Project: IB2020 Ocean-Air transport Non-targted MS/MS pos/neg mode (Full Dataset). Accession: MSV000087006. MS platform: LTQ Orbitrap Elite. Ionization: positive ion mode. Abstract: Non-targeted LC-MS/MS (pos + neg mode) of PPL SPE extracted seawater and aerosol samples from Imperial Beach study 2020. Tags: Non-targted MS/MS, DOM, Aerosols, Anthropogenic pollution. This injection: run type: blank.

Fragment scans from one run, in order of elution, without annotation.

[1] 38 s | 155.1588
-----
	91.0538 [15]
	92.0601 [28]
	121.0977 [73]
	155.1587 [100]
-----

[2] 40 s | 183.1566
-----
	105.0330 [35]
	123.0801 [6]
	155.9744 [12]
	159.0129 [12]
	159.9685 [9]
	160.0130 [43]
	165.0910 [6]
	165.1461 [100]
	177.9553 [9]
	183.1555 [7]
-----

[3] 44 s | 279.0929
-----
	124.0872 [2]
	156.0114 [2]
	177.0905 [1]
	204.0435 [3]
	219.0581 [3]
	219.1381 [2]
	234.1369 [2]
	236.9549 [2]
	261.1474 [2]
	279.0929 [100]
-----

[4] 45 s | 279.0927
-----
	52.9571 [1]
	105.8853 [1]
	118.9221 [1]
	123.1159 [1]
	159.1169 [1]
	219.0552 [3]
	234.1358 [2]
	236.9551 [1]
	261.1461 [1]
	279.0927 [100]
-----

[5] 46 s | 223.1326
-----
	149.0963 [12]
	163.0746 [19]
	163.1124 [13]
	177.0900 [18]
	177.1270 [12]
	181.0864 [11]
	195.0803 [11]
	205.0855 [18]
	205.1205 [24]
	223.1291 [100]
-----

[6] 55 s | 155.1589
-----
	91.0537 [15]
	92.0600 [28]
	109.0645 [11]
	113.9632 [22]
	116.9657 [25]
	121.0976 [75]
	130.9815 [12]
	131.9737 [32]
	131.9816 [11]
	155.1586 [100]
-----

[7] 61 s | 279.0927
-----
	115.9440 [1]
	204.0434 [2]
	206.1254 [1]
	219.0571 [3]
	221.1990 [1]
	234.1360 [3]
	249.1804 [1]
	261.1475 [1]
	261.1855 [2]
	279.0926 [100]
-----

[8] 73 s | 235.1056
-----
	111.0532 [21]
	151.0385 [61]
	175.0747 [5]
	177.1261 [4]
	189.0899 [4]
	193.1215 [4]
	217.0847 [6]
	217.1212 [6]
	217.1582 [7]
	235.1049 [100]
-----

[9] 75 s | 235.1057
-----
	111.0532 [14]
	151.0385 [51]
	175.0745 [4]
	175.1101 [5]
	175.1473 [3]
	193.1209 [4]
	217.0848 [6]
	217.1214 [6]
	217.1578 [5]
	235.1048 [100]
-----

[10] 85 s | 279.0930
-----
	88.8844 [1]
	152.0470 [1]
	219.0567 [3]
	227.9264 [1]
	240.1735 [1]
	244.7389 [1]
	254.2316 [1]
	261.1839 [2]
	277.1497 [1]
	279.0928 [100]
-----

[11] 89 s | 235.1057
-----
	111.0530 [18]
	151.0385 [51]
	189.0907 [4]
	189.1261 [4]
	193.0851 [4]
	193.1212 [4]
	217.0847 [5]
	217.1208 [6]
	217.1574 [5]
	235.1050 [100]
-----

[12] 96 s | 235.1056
-----
	111.0532 [21]
	151.0385 [53]
	175.0741 [4]
	189.1269 [4]
	193.1209 [3]
	207.1002 [4]
	217.0843 [6]
	217.1216 [5]
	217.1579 [5]
	235.1049 [100]
-----

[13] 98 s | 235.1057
-----
	111.0531 [19]
	133.1006 [3]
	151.0385 [50]
	175.0753 [4]
	179.1064 [3]
	193.1216 [3]
	217.0852 [5]
	217.1217 [6]
	217.1579 [5]
	235.1053 [100]
-----

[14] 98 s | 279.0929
-----
	80.9472 [1]
	92.8924 [1]
	102.9271 [1]
	145.1003 [1]
	146.0920 [1]
	153.1123 [2]
	204.0434 [3]
	219.0557 [3]
	257.1722 [1]
	279.0929 [100]
-----

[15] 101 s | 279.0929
-----
	80.9474 [2]
	127.9608 [1]
	165.0896 [1]
	182.1804 [1]
	204.0433 [2]
	219.0555 [2]
	219.1186 [1]
	233.1508 [2]
	234.1353 [1]
	279.0929 [100]
-----

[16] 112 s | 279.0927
-----
	80.9473 [1]
	87.8703 [1]
	106.8844 [1]
	164.1881 [1]
	204.0417 [1]
	207.9551 [1]
	219.0555 [2]
	219.0993 [2]
	252.7523 [2]
	279.0926 [100]
-----

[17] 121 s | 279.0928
-----
	98.9328 [1]
	158.8562 [1]
	204.0425 [3]
	215.8593 [1]
	219.0577 [2]
	230.2017 [1]
	234.1369 [1]
	255.9099 [1]
	261.1493 [2]
	279.0930 [100]
-----

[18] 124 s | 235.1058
-----
	111.0531 [19]
	147.1170 [3]
	151.0385 [50]
	175.0756 [3]
	175.1119 [4]
	189.1280 [4]
	217.0872 [5]
	217.1225 [4]
	217.1590 [6]
	235.1067 [100]
-----

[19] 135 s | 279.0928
-----
	53.0347 [1]
	80.9477 [1]
	156.0104 [2]
	204.0414 [2]
	205.0842 [1]
	219.0564 [3]
	241.2807 [1]
	249.7979 [1]
	273.9213 [2]
	279.0928 [100]
-----

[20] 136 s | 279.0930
-----
	80.9476 [1]
	93.0531 [1]
	109.1012 [1]
	123.0787 [1]
	135.0415 [1]
	204.0431 [3]
	219.0571 [3]
	234.1352 [2]
	261.1457 [2]
	279.0929 [100]
-----

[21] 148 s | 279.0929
-----
	71.9261 [1]
	113.9714 [1]
	124.0865 [1]
	148.8888 [2]
	155.8893 [2]
	204.0435 [2]
	205.0845 [1]
	219.0567 [3]
	233.1523 [2]
	279.0928 [100]
-----

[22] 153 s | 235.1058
-----
	111.0531 [18]
	151.0385 [53]
	175.0741 [3]
	175.1103 [5]
	189.1264 [5]
	207.1003 [4]
	217.0839 [4]
	217.1207 [5]
	217.1578 [6]
	235.1045 [100]
-----

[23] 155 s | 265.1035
-----
	72.0444 [7]
	100.0752 [100]
	108.9893 [5]
	161.0952 [5]
	195.0651 [7]
	207.0630 [5]
	207.0988 [5]
	234.2838 [5]
	247.1323 [9]
	265.1030 [36]
-----

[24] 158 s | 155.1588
-----
	91.0538 [14]
	92.0600 [26]
	113.9632 [2]
	121.0976 [69]
	131.9739 [3]
	155.1586 [100]
-----

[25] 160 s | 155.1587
-----
	91.0538 [15]
	92.0600 [27]
	121.0976 [72]
	155.1586 [100]
-----

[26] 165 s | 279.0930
-----
	50.9192 [1]
	85.8949 [1]
	138.9789 [1]
	149.0227 [1]
	156.0102 [2]
	167.1670 [1]
	204.0426 [5]
	205.7721 [1]
	219.0555 [2]
	279.0927 [100]
-----

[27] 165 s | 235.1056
-----
	111.0532 [17]
	133.1005 [4]
	151.0385 [47]
	151.0740 [3]
	175.0738 [4]
	175.1105 [4]
	175.1461 [3]
	217.0845 [4]
	217.1211 [4]
	235.1042 [100]
-----

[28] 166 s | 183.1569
-----
	105.0332 [3]
	123.0802 [3]
	131.9744 [3]
	137.0960 [2]
	155.9744 [3]
	159.9682 [2]
	165.0909 [3]
	165.1461 [100]
	177.9563 [2]
	183.1574 [7]
-----

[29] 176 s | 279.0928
-----
	63.0248 [1]
	131.1424 [1]
	149.9830 [1]
	183.8178 [1]
	204.0422 [3]
	219.0554 [3]
	234.1362 [1]
	261.1481 [2]
	273.8547 [1]
	279.0925 [100]
-----

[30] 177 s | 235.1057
-----
	111.0533 [17]
	151.0386 [50]
	165.0911 [3]
	175.1111 [4]
	189.1261 [3]
	207.0543 [4]
	217.0842 [3]
	217.1215 [4]
	217.1575 [5]
	235.1049 [100]
-----

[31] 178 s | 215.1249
-----
	68.0397 [1]
	120.9802 [2]
	159.0795 [1]
	169.1010 [1]
	173.0944 [1]
	187.1116 [2]
	194.9477 [3]
	197.0954 [2]
	204.9331 [1]
	215.1252 [100]
-----

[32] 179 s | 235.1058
-----
	111.0531 [19]
	151.0385 [54]
	175.1111 [3]
	175.1480 [3]
	189.0904 [4]
	189.1265 [4]
	193.1226 [3]
	217.1217 [5]
	217.1583 [7]
	235.1052 [100]
-----

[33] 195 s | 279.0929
-----
	55.0516 [1]
	56.9600 [1]
	80.9476 [1]
	204.0431 [3]
	219.0563 [3]
	233.1156 [2]
	247.1125 [1]
	257.9716 [1]
	261.1484 [2]
	279.0924 [100]
-----

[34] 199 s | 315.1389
-----
	127.1301 [7]
	149.1124 [5]
	171.1201 [30]
	193.1019 [100]
	193.1258 [2]
	315.1387 [65]
-----

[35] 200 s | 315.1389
-----
	127.1300 [7]
	145.0258 [2]
	149.1125 [5]
	171.1203 [28]
	187.1117 [4]
	193.1021 [100]
	315.1391 [67]
-----

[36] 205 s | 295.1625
-----
	105.0333 [1]
	106.0365 [1]
	154.1130 [1]
	162.9431 [1]
	171.1202 [23]
	172.1237 [23]
	173.1257 [24]
	277.1523 [4]
	295.1623 [100]
-----

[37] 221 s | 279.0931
-----
	71.0561 [1]
	71.9111 [1]
	124.0858 [2]
	169.9684 [1]
	175.9912 [1]
	200.1035 [2]
	204.0421 [3]
	219.0562 [3]
	243.1697 [1]
	279.0926 [100]
-----

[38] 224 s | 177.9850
-----
	91.0544 [70]
	119.0488 [99]
	119.0854 [100]
	124.8751 [29]
	155.1321 [32]
	160.0751 [31]
-----

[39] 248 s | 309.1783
-----
	85.0842 [1]
	153.1103 [1]
	185.1357 [27]
	186.1392 [32]
	187.1414 [33]
	277.1501 [2]
	309.1778 [100]
-----

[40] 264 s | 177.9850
-----
	68.8916 [40]
	69.9190 [35]
	86.0644 [35]
	91.0538 [92]
	118.0047 [32]
	119.0485 [74]
	119.0854 [100]
	121.0391 [40]
	160.0751 [58]
	167.9670 [55]
-----

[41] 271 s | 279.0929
-----
	61.0846 [2]
	121.1000 [1]
	124.0869 [1]
	129.0655 [1]
	195.2208 [2]
	204.0427 [2]
	219.0566 [3]
	234.1349 [2]
	236.8613 [1]
	279.0928 [100]
-----

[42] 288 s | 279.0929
-----
	80.9473 [3]
	144.0354 [2]
	165.8387 [1]
	167.0834 [2]
	178.8165 [2]
	197.0212 [2]
	204.0439 [3]
	219.0558 [4]
	261.1475 [2]
	279.0929 [100]
-----

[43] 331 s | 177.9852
-----
	72.0217 [35]
	84.0698 [32]
	90.0063 [33]
	91.0539 [58]
	119.0487 [85]
	119.0852 [100]
	151.8201 [30]
	159.1775 [38]
-----

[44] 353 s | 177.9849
-----
	56.8941 [35]
	91.0537 [60]
	103.9915 [32]
	105.0526 [30]
	119.0481 [86]
	119.0844 [100]
	120.1291 [28]
	132.8764 [32]
	150.0972 [30]
	154.8600 [27]
-----

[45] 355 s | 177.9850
-----
	62.0117 [32]
	73.8842 [33]
	91.0535 [75]
	97.0999 [34]
	119.0477 [100]
	119.0844 [92]
	124.1260 [39]
	125.8776 [45]
	149.1920 [40]
	161.8651 [35]
-----

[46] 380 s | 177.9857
-----
	55.9783 [41]
	58.0419 [46]
	76.9577 [41]
	76.9925 [39]
	91.0537 [83]
	102.9626 [40]
	105.9757 [40]
	119.0485 [100]
	119.0845 [93]
-----

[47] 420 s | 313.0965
-----
	81.9110 [3]
	104.9789 [3]
	106.0433 [3]
	117.1205 [3]
	151.0763 [3]
	161.8955 [3]
	169.1478 [3]
	264.9526 [3]
	300.1152 [3]
	313.0963 [100]
-----

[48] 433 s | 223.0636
-----
	80.0664 [44]
	96.9743 [37]
	113.0976 [38]
	149.0963 [42]
	163.1116 [65]
	177.0908 [66]
	181.0865 [63]
	205.0856 [68]
	205.1225 [100]
	223.0612 [95]
-----

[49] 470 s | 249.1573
-----
	88.0405 [2]
	140.8286 [2]
	145.8902 [3]
	153.0898 [2]
	179.0689 [2]
	183.8421 [2]
	189.0908 [3]
	203.1426 [3]
	231.1365 [5]
	249.1585 [100]
-----

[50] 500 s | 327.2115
-----
	68.9223 [1]
	95.0152 [1]
	98.9834 [3]
	127.0747 [1]
	127.1221 [1]
	233.0357 [2]
	251.0453 [1]
	257.0183 [1]
	306.9493 [1]
	327.2121 [100]
-----

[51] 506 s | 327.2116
-----
	98.9841 [2]
	233.0364 [2]
	253.1402 [10]
	327.2133 [100]
-----

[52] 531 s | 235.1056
-----
	111.0533 [21]
	151.0387 [55]
	152.0419 [2]
	235.1056 [100]
-----

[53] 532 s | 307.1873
-----
	53.8919 [1]
	68.0115 [1]
	152.0234 [1]
	160.9539 [1]
	180.2192 [1]
	185.1355 [10]
	229.0641 [1]
	278.7765 [1]
	293.7988 [1]
	307.1876 [100]
-----

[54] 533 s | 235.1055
-----
	111.0533 [19]
	151.0387 [50]
	152.0420 [3]
	235.1056 [100]
-----

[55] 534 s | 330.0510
-----
	289.0237 [4]
	307.0347 [70]
	325.0453 [100]
	330.0505 [15]
-----

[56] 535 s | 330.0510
-----
	289.0240 [3]
	307.0349 [65]
	325.0454 [100]
	330.0512 [14]
-----

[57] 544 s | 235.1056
-----
	111.0533 [16]
	151.0387 [46]
	235.1057 [100]
-----

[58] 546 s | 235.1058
-----
	111.0531 [16]
	151.0385 [45]
	235.1054 [100]
-----

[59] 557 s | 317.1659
-----
	116.9566 [2]
	153.1017 [3]
	154.1080 [33]
	155.1119 [3]
	156.1138 [3]
	170.0851 [13]
	171.0888 [5]
	172.0807 [53]
	186.1643 [3]
	317.1674 [100]
-----

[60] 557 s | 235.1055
-----
	111.0531 [16]
	151.0385 [48]
	235.1054 [100]
-----

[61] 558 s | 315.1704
-----
	114.9610 [3]
	153.1021 [3]
	154.1082 [36]
	155.1119 [2]
	170.0854 [70]
	171.0889 [4]
	181.0864 [2]
	186.1646 [3]
	315.1704 [100]
-----

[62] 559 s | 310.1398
-----
	114.9608 [4]
	115.9674 [2]
	153.1018 [31]
	154.1080 [20]
	169.0789 [58]
	170.0851 [36]
	176.0547 [2]
	181.1332 [1]
	186.1632 [2]
	310.1386 [100]
-----

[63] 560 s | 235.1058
-----
	111.0533 [15]
	151.0169 [1]
	151.0388 [46]
	235.1059 [100]
-----

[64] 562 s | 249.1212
-----
	111.0531 [40]
	151.0383 [1]
	165.0540 [32]
	231.1374 [1]
	249.1215 [100]
-----

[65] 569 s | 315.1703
-----
	114.9608 [2]
	115.9673 [1]
	153.1020 [3]
	154.1081 [33]
	170.0852 [59]
	181.0866 [2]
	186.1641 [3]
	187.1113 [1]
	283.1140 [2]
	315.1701 [100]
-----

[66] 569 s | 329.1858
-----
	52.9772 [3]
	98.9837 [4]
	158.9563 [4]
	168.1237 [35]
	184.1007 [23]
	187.1100 [4]
	241.1722 [6]
	255.9251 [4]
	268.2637 [22]
	329.1879 [100]
-----

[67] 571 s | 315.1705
-----
	114.9609 [2]
	153.1019 [3]
	154.1081 [32]
	170.0853 [60]
	181.0863 [2]
	186.1644 [3]
	187.1111 [2]
	283.1145 [2]
	315.1703 [100]
-----

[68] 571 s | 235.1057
-----
	111.0531 [17]
	151.0385 [45]
	235.1055 [100]
-----

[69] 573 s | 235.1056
-----
	111.0531 [17]
	151.0385 [47]
	235.1055 [100]
-----

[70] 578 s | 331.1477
-----
	114.9610 [10]
	115.9672 [5]
	116.9734 [4]
	154.1081 [2]
	170.0853 [100]
	181.0862 [9]
	202.1416 [26]
	331.1474 [78]
-----

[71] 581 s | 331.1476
-----
	114.9609 [2]
	145.9901 [20]
	154.1081 [28]
	164.0007 [50]
	170.0852 [36]
	179.0528 [39]
	186.1644 [39]
	202.1415 [62]
	234.1133 [10]
	331.1472 [100]
-----

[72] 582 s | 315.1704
-----
	114.9609 [2]
	115.9673 [2]
	153.1015 [2]
	154.1081 [31]
	170.0852 [62]
	181.0862 [2]
	186.1646 [2]
	187.1110 [4]
	283.1143 [2]
	315.1700 [100]
-----

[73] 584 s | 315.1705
-----
	114.9606 [2]
	115.9671 [1]
	153.1018 [3]
	154.1080 [32]
	170.0851 [64]
	181.0864 [2]
	186.1640 [3]
	187.1110 [4]
	283.1148 [2]
	315.1697 [100]
-----

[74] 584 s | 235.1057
-----
	111.0531 [16]
	151.0385 [47]
	235.1055 [100]
-----

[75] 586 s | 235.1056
-----
	111.0532 [17]
	151.0385 [46]
	235.1056 [100]
-----

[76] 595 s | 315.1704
-----
	114.9607 [2]
	153.1018 [4]
	154.1080 [34]
	170.0851 [60]
	181.0860 [1]
	186.1642 [3]
	187.1111 [5]
	283.1143 [2]
	315.1697 [100]
-----

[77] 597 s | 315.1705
-----
	114.9608 [2]
	115.9675 [1]
	153.1014 [3]
	154.1080 [32]
	170.0851 [58]
	181.0866 [2]
	186.1642 [3]
	187.1109 [6]
	283.1131 [2]
	315.1697 [100]
-----

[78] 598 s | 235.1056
-----
	111.0531 [16]
	151.0385 [51]
	235.1057 [100]
-----

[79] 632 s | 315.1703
-----
	80.9478 [1]
	114.9608 [2]
	153.1017 [2]
	154.1080 [33]
	170.0851 [61]
	186.1645 [2]
	187.1112 [7]
	315.1699 [100]
-----

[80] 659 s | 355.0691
-----
	73.0464 [8]
	91.0569 [100]
	109.0672 [4]
	114.0729 [9]
	268.9776 [34]
	285.0088 [76]
	286.9881 [21]
	303.0192 [47]
	304.9984 [4]
	355.0689 [76]
-----

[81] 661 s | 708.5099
-----
	55.0288 [4]
	283.2627 [2]
	439.2017 [7]
	495.2644 [94]
	551.3269 [100]
	607.3890 [34]
	663.4498 [4]
-----

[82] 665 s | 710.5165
-----
	440.2085 [8]
	441.2079 [7]
	495.2674 [16]
	496.2685 [69]
	497.2711 [89]
	551.3202 [10]
	552.3296 [57]
	553.3329 [100]
	608.3859 [16]
	609.3961 [44]
-----

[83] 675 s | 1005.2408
-----
	58.0671 [2]
	91.0361 [2]
	111.1293 [2]
	119.8821 [2]
	193.0792 [2]
	423.6695 [2]
	493.1805 [2]
	631.2589 [2]
	959.0968 [2]
	1005.2394 [100]
-----

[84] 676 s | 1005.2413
-----
	64.0581 [5]
	142.9658 [4]
	163.8955 [4]
	183.9271 [7]
	488.1302 [4]
	558.0392 [5]
	609.4921 [5]
	956.8708 [7]
	981.5877 [5]
	1005.2399 [100]
-----

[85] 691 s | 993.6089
-----
	201.1132 [3]
	313.2381 [9]
	401.2163 [3]
	481.2760 [16]
	535.3245 [16]
	536.3259 [4]
	681.3749 [8]
	682.3777 [3]
	735.4178 [5]
	993.6077 [100]
-----

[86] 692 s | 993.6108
-----
	144.0986 [7]
	303.3057 [8]
	385.8812 [8]
	438.9474 [7]
	454.0274 [7]
	481.2711 [19]
	508.9211 [7]
	535.3171 [17]
	554.5685 [8]
	993.6089 [100]
-----

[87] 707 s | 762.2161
-----
	91.0569 [45]
	167.0548 [68]
	239.0944 [40]
	241.0912 [34]
	299.0605 [76]
	300.0618 [51]
	301.0584 [100]
	302.0593 [31]
	361.0252 [74]
	362.0268 [31]
-----

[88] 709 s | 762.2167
-----
	91.0568 [34]
	167.0549 [62]
	239.0939 [36]
	241.0904 [32]
	299.0603 [66]
	300.0605 [51]
	301.0582 [100]
	359.0286 [31]
	360.0295 [29]
	361.0256 [65]
-----

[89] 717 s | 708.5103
-----
	117.9501 [3]
	133.0851 [5]
	194.8225 [4]
	201.7936 [6]
	439.2001 [7]
	485.2802 [4]
	495.2634 [93]
	551.3264 [100]
	607.3876 [33]
	663.4348 [7]
-----

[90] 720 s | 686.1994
-----
	91.0569 [35]
	167.0550 [30]
	225.0424 [30]
	239.0942 [47]
	299.0605 [17]
	355.0690 [23]
	357.0670 [33]
	359.0274 [72]
	360.0274 [45]
	361.0251 [100]
-----

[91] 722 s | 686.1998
-----
	91.0569 [54]
	167.0549 [37]
	225.0422 [33]
	239.0942 [58]
	299.0608 [21]
	355.0685 [29]
	357.0665 [32]
	359.0273 [92]
	360.0270 [54]
	361.0252 [100]
-----

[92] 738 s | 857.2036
-----
	74.9127 [1]
	95.1331 [1]
	260.7109 [1]
	288.3430 [1]
	299.1700 [2]
	528.1280 [1]
	620.9808 [1]
	818.6137 [1]
	820.6265 [1]
	857.2021 [100]
-----

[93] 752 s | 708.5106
-----
	140.1715 [7]
	155.9201 [5]
	174.8390 [4]
	288.3133 [5]
	418.7462 [4]
	439.2008 [7]
	495.2637 [100]
	551.3263 [100]
	587.0554 [5]
	607.3851 [31]
-----

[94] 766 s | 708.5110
-----
	128.9965 [5]
	213.8666 [5]
	227.1985 [7]
	234.0840 [5]
	439.1988 [8]
	446.7482 [7]
	495.2646 [93]
	536.4265 [5]
	551.3265 [100]
	607.3882 [31]
-----

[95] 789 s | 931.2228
-----
	123.0539 [3]
	175.0771 [3]
	187.0620 [3]
	187.8501 [4]
	336.9470 [3]
	488.5390 [3]
	700.2988 [3]
	857.3394 [3]
	910.4966 [3]
	931.2200 [100]
-----

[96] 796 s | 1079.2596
-----
	119.9167 [8]
	121.0422 [6]
	152.8124 [8]
	284.3120 [6]
	287.7674 [6]
	349.9671 [6]
	610.3528 [6]
	788.3239 [8]
	937.8437 [5]
	1079.2555 [100]
-----

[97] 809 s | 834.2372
-----
	91.0567 [29]
	167.0548 [49]
	239.0942 [72]
	299.0607 [100]
	300.0618 [32]
	301.0584 [39]
	355.0685 [72]
	356.0692 [34]
	357.0669 [51]
	359.0267 [37]
-----

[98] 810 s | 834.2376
-----
	91.0568 [27]
	167.0549 [55]
	239.0941 [86]
	299.0607 [100]
	300.0609 [36]
	301.0581 [42]
	355.0688 [83]
	356.0691 [39]
	357.0669 [58]
	359.0275 [46]
-----

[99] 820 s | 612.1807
-----
	91.0570 [65]
	167.0550 [39]
	239.0944 [66]
	241.0912 [30]
	285.0089 [31]
	299.0610 [48]
	301.0586 [42]
	355.0689 [64]
	356.0694 [40]
	357.0670 [100]
-----

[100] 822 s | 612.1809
-----
	91.0569 [44]
	167.0550 [31]
	239.0943 [54]
	241.0912 [25]
	285.0084 [20]
	299.0607 [37]
	301.0583 [34]
	355.0688 [57]
	356.0695 [36]
	357.0667 [100]
-----

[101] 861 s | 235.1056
-----
	111.0531 [17]
	131.9736 [1]
	151.0384 [53]
	189.0909 [1]
	207.1009 [1]
	211.9274 [2]
	217.0861 [2]
	217.1226 [1]
	226.8937 [1]
	235.1058 [100]
-----

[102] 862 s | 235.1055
-----
	111.0530 [16]
	151.0384 [47]
	175.0741 [1]
	189.0917 [1]
	211.9273 [2]
	217.1226 [2]
	217.1580 [2]
	226.8938 [1]
	235.1057 [100]
-----

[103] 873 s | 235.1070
-----
	111.0531 [18]
	151.0385 [45]
	175.0745 [1]
	175.1469 [1]
	189.1265 [1]
	211.9265 [2]
	217.0848 [2]
	217.1212 [2]
	217.1574 [1]
	235.1059 [100]
-----

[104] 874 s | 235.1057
-----
	111.0532 [16]
	151.0387 [51]
	189.0918 [1]
	211.9286 [1]
	217.1229 [1]
	217.1590 [2]
	235.1061 [100]
-----

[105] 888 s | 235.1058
-----
	111.0531 [17]
	151.0385 [50]
	189.1263 [1]
	211.9258 [1]
	217.0844 [1]
	217.1207 [2]
	217.1576 [2]
	235.1059 [100]
-----

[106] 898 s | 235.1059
-----
	109.0644 [1]
	111.0532 [16]
	151.0386 [46]
	175.1117 [1]
	179.1061 [1]
	193.1218 [1]
	217.0846 [2]
	217.1208 [2]
	217.1571 [1]
	235.1061 [100]
-----

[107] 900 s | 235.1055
-----
	111.0531 [15]
	151.0384 [45]
	175.1108 [1]
	179.1067 [1]
	189.0904 [1]
	193.0860 [1]
	193.1219 [1]
	217.1208 [2]
	217.1576 [1]
	235.1055 [100]
-----
